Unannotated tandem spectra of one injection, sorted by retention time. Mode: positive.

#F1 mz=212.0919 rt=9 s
(57.0705;0.179);(67.0546;0.178);(80.0497;0.412);(81.0337;0.374);(81.0701;0.262);(85.0285;0.185);(88.0759;0.904);(95.0856;0.348);
(98.0600;0.239);(102.0913;0.311);(108.9837;0.183);(111.0442;0.576);(126.0552;0.259);(134.0602;0.574);(148.0759;0.764);(148.9521;0.208);
(149.0710;0.500);(151.0862;0.221);(152.0710;0.216);(157.0768;0.280);(166.0866;0.350);(167.0819;0.243);(185.0709;0.528);(193.0978;0.228);
(194.0813;1.000);(194.1176;0.282);(195.0768;0.448);(212.0921;0.814)

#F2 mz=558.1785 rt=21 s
(57.9852;0.033);(62.0605;0.546);(127.1677;0.033);(190.1112;0.036);(198.0528;0.573);(199.0560;0.045);(216.0634;1.000);(217.0670;0.074);
(272.8243;0.036);(365.1054;0.068);(400.1631;0.040)

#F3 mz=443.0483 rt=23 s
(100.0756;0.018);(102.0915;0.018);(132.9582;0.025);(174.9690;0.241);(186.9689;0.060);(198.9688;0.170);(199.9702;0.016);(210.9690;0.102);
(215.9714;0.016);(216.9796;0.065);(222.9691;0.024);(228.9796;0.052);(233.9824;0.037);(234.9906;0.095);(240.9790;0.024);(258.9904;0.035);
(275.9928;0.025);(277.0007;1.000);(278.0041;0.114);(289.0010;0.038);(295.0109;0.083);(318.0276;0.016);(331.0109;0.029);(337.0217;0.107);
(338.0242;0.015);(366.8597;0.015);(397.0430;0.125);(398.0457;0.018)

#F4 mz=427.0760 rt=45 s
(58.9102;0.039);(75.9894;0.042);(79.0300;0.042);(86.0426;0.041);(98.9755;0.057);(99.0798;0.048);(99.8873;0.043);(158.9964;0.099);
(170.9963;0.138);(185.0119;0.073);(189.0072;0.088);(201.0066;0.094);(219.0176;0.110);(261.0284;1.000);(262.0324;0.109);(279.0391;0.787);
(280.0414;0.053);(299.2757;0.048);(321.0492;0.454);(322.0547;0.051);(366.7809;0.052);(385.3289;0.047)

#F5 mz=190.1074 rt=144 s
(58.0657;0.439);(71.0495;0.918);(73.0287;0.639);(79.0545;0.339);(81.0337;0.818);(88.0758;0.555);(94.0651;0.359);(96.0445;0.906);
(97.0285;0.558);(98.0601;0.404);(105.9630;0.407);(108.0445;1.000);(109.0286;0.327);(109.1013;0.664);(116.0707;0.408);(118.0863;0.341);
(122.0598;0.418);(126.0550;0.450);(128.0192;0.345);(135.1169;0.393);(145.1021;0.327);(162.0763;0.543);(163.0867;0.386);(172.0968;0.420);
(173.0710;0.438);(173.1172;0.443);(174.0553;0.491);(190.1077;0.972)

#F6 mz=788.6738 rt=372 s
(57.0704;0.011);(60.0813;0.023);(67.0547;0.010);(81.0701;0.017);(86.0966;0.106);(87.1000;0.011);(95.0856;0.020);(104.1070;0.014);
(124.9999;0.052);(184.0734;1.000);(185.0769;0.101);(186.0776;0.019)

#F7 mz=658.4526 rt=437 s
(159.0805;0.145);(173.0598;0.125);(175.0753;0.132);(187.0753;0.591);(188.0787;0.073);(189.0910;0.138);(191.0702;0.232);(205.0860;0.150);
(215.0703;1.000);(216.0737;0.138);(217.0860;0.166);(219.0653;0.288);(233.0809;0.488);(235.0966;0.147);(243.0652;0.292);(261.0758;0.349);
(261.1486;0.227);(263.0914;0.193);(275.1278;0.198);(279.0864;0.136);(289.1434;0.654);(290.1468;0.117);(307.0813;0.163);(317.1384;0.490);
(318.1417;0.091);(335.1490;0.104);(363.2167;0.124);(391.2116;0.226)

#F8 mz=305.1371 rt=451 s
(181.8068;0.050);(190.9285;0.046);(193.0132;1.000);(194.0168;0.109);(284.0148;0.051);(287.0868;0.051);(305.1382;0.109)

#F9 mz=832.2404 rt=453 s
(73.0471;0.645);(91.0574;1.000);(92.0568;0.039);(149.0449;0.360);(167.0555;0.509);(168.0544;0.038);(221.0845;0.351);(222.0846;0.044);
(225.0430;0.270);(226.0427;0.045);(227.0219;0.059);(239.0951;0.584);(240.0951;0.081);(268.9782;0.071);(281.0511;0.166);(282.0520;0.037);
(283.0313;0.040);(285.0098;0.354);(286.0098;0.064);(299.0618;0.779);(300.0620;0.153);(344.9771;0.084);(355.0700;0.721);(356.0705;0.213);
(357.0671;0.052);(359.0286;0.152);(360.0289;0.051);(373.0809;0.050)

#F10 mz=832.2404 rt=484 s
(73.0471;0.653);(79.0212;0.029);(91.0574;1.000);(92.0609;0.036);(149.0449;0.348);(167.0555;0.426);(221.0844;0.260);(222.0856;0.025);
(225.0431;0.265);(227.0224;0.058);(239.0950;0.438);(240.0952;0.048);(268.9783;0.062);(281.0512;0.131);(283.0307;0.036);(285.0097;0.350);
(286.0095;0.049);(299.0618;0.503);(300.0621;0.102);(301.0594;0.031);(303.0204;0.035);(341.0186;0.027);(344.9766;0.095);(355.0700;0.318);
(356.0706;0.072);(359.0286;0.083);(360.0291;0.026);(418.9949;0.029)

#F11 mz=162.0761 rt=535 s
(55.9349;0.376);(57.0340;0.142);(60.0448;0.271);(61.0289;0.204);(69.0338;0.515);(73.0287;0.453);(74.0604;0.512);(75.0443;0.119);
(81.0337;0.130);(84.9598;0.245);(85.0286;0.796);(90.9477;0.358);(91.0391;0.122);(96.0444;0.271);(97.0284;0.217);(98.0602;0.212);
(99.0441;0.287);(105.9347;0.174);(116.0707;1.000);(117.0547;0.442);(126.0551;0.194);(127.0392;0.138);(134.0812;0.893);(135.0552;0.128);
(135.0917;0.128);(144.0657;0.846);(145.0498;0.125);(162.0762;0.670)

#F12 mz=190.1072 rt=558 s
(59.0495;0.222);(67.0546;0.295);(80.0497;0.292);(81.0337;0.698);(82.0654;0.296);(85.0285;0.222);(88.0759;0.282);(94.0653;0.589);
(96.0444;0.914);(97.0285;0.581);(98.0600;0.349);(105.9629;0.235);(108.0444;1.000);(109.1013;0.495);(116.0706;0.476);(122.0601;0.340);
(126.0551;0.233);(127.0756;0.255);(137.0600;0.260);(145.0763;0.233);(146.0601;0.318);(148.0759;0.355);(162.0763;0.812);(162.0914;0.287);
(164.0710;0.253);(172.0967;0.387);(173.1175;0.437);(190.1071;0.654)

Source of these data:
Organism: Homo sapiens
Mass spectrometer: Q Exactive
Run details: material: human milk
